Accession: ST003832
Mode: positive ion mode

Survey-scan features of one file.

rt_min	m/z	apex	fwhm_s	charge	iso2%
18.44	83.060	2.1e5	222	-	-
18.44	275.028	1.9e5	28	-	-
18.44	169.003	1.3e5	32	-	-
18.46	583.810	4.6e5	20	-	-
18.46	549.869	4.1e5	25	-	-
18.46	976.666	3.7e5	28	-	-
18.46	979.766	3.7e5	23	-	-
18.46	128.969	3.4e5	7	-	-
18.46	128.944	3.4e5	16	-	-
18.46	128.936	3.2e5	9	-	-
18.46	519.838	2.9e5	22	-	-
18.46	885.796	2.7e5	25	-	-
18.46	234.077	2.6e5	47	-	-
18.46	689.773	2.2e5	22	-	-
18.46	759.321	2.2e5	12	-	-
18.46	929.759	2.1e5	15	-	-
18.46	708.312	2.0e5	16	-	-
18.46	835.755	2.0e5	25	-	-
18.46	75.200	1.7e5	22	-	-
18.46	213.110	1.3e5	29	-	-
18.46	675.839	1.2e5	13	-	-
18.46	82.089	1.2e5	12	-	-
18.46	466.856	1.1e5	29	-	-
18.46	102.974	1.1e5	16	-	-
18.46	413.860	1.0e5	10	-	-
18.49	656.802	4.6e5	20	-	-
18.49	499.828	4.1e5	10	-	-
18.49	426.868	3.4e5	31	-	-
18.49	526.831	3.2e5	23	-	-
18.49	888.741	3.1e5	23	-	-
18.49	168.953	2.9e5	16	-	-
18.49	793.765	2.7e5	17	-	-
18.49	805.760	2.6e5	15	-	-
18.49	762.765	2.5e5	25	-	-
18.49	854.294	2.4e5	17	2	-
18.49	250.949	2.0e5	28	-	-
18.49	718.832	1.8e5	29	-	-
18.49	77.643	1.7e5	19	-	-
18.49	951.740	1.4e5	13	-	-
18.49	199.180	1.3e5	21	-	-
18.49	668.295	1.3e5	17	-	-
18.49	107.641	9.1e4	13	-	-
18.49	77.204	7.9e4	25	-	-
18.51	771.782	4.2e5	17	-	-
18.51	886.764	4.1e5	17	-	-
18.51	813.774	4.1e5	16	-	-
18.51	645.810	3.9e5	19	-	-
18.51	678.769	3.8e5	20	-	-
18.51	855.765	3.7e5	17	-	-
18.51	729.792	3.6e5	23	-	-
18.51	907.778	3.4e5	25	-	-
18.51	939.749	2.9e5	16	-	-
18.51	970.747	2.6e5	32	-	-
18.51	824.765	2.3e5	22	-	-
18.51	938.279	2.0e5	16	-	-
18.51	941.719	1.9e5	20	-	-
18.51	70.754	1.8e5	22	-	-
18.51	497.856	1.6e5	13	-	-
18.51	104.992	1.1e5	20	-	-
18.51	84.970	8.6e4	23	-	-
18.53	842.801	5.3e5	28	-	-
18.53	802.783	5.0e5	19	-	-
18.53	910.722	4.5e5	23	-	-
18.53	170.950	4.0e5	32	-	-
18.53	637.795	3.9e5	25	1	-
18.53	594.803	3.9e5	26	-	-
18.53	633.850	3.9e5	26	-	-
18.53	699.795	3.5e5	22	1	-
18.53	740.783	3.5e5	17	-	-
18.53	677.812	3.5e5	28	-	-
18.53	527.887	3.4e5	26	-	-
18.53	209.973	3.3e5	23	-	-
18.53	615.813	3.3e5	26	1	-
18.53	106.972	3.2e5	38	-	-
18.53	466.842	2.9e5	23	-	-
18.53	721.777	2.8e5	13	-	-
18.53	815.748	2.1e5	29	-	-
18.53	528.888	2.1e5	26	-	-
18.53	550.870	1.9e5	26	-	-
18.53	686.329	1.8e5	29	-	-
18.53	666.321	1.7e5	15	-	-
18.53	358.881	1.6e5	29	-	-
18.53	717.331	1.5e5	23	-	-
18.53	104.008	1.5e5	36	-	-
18.53	72.757	1.2e5	26	-	-
18.53	100.752	1.0e5	17	-	-
18.56	539.847	4.3e5	15	-	-
18.56	169.980	4.1e5	28	-	-
18.56	667.792	3.9e5	16	-	-
18.56	946.792	3.3e5	23	-	-
18.56	593.807	2.4e5	25	-	-
18.56	655.330	2.3e5	20	-	-
18.56	559.856	2.3e5	13	-	-
18.56	781.303	2.2e5	26	-	-
18.56	876.276	2.1e5	9	-	-
18.56	981.738	2.1e5	16	-	-
18.56	750.302	1.9e5	16	-	-
18.56	91.420	1.2e5	16	-	-
18.56	88.978	1.0e5	16	-	-
18.58	709.783	3.7e5	22	-	-
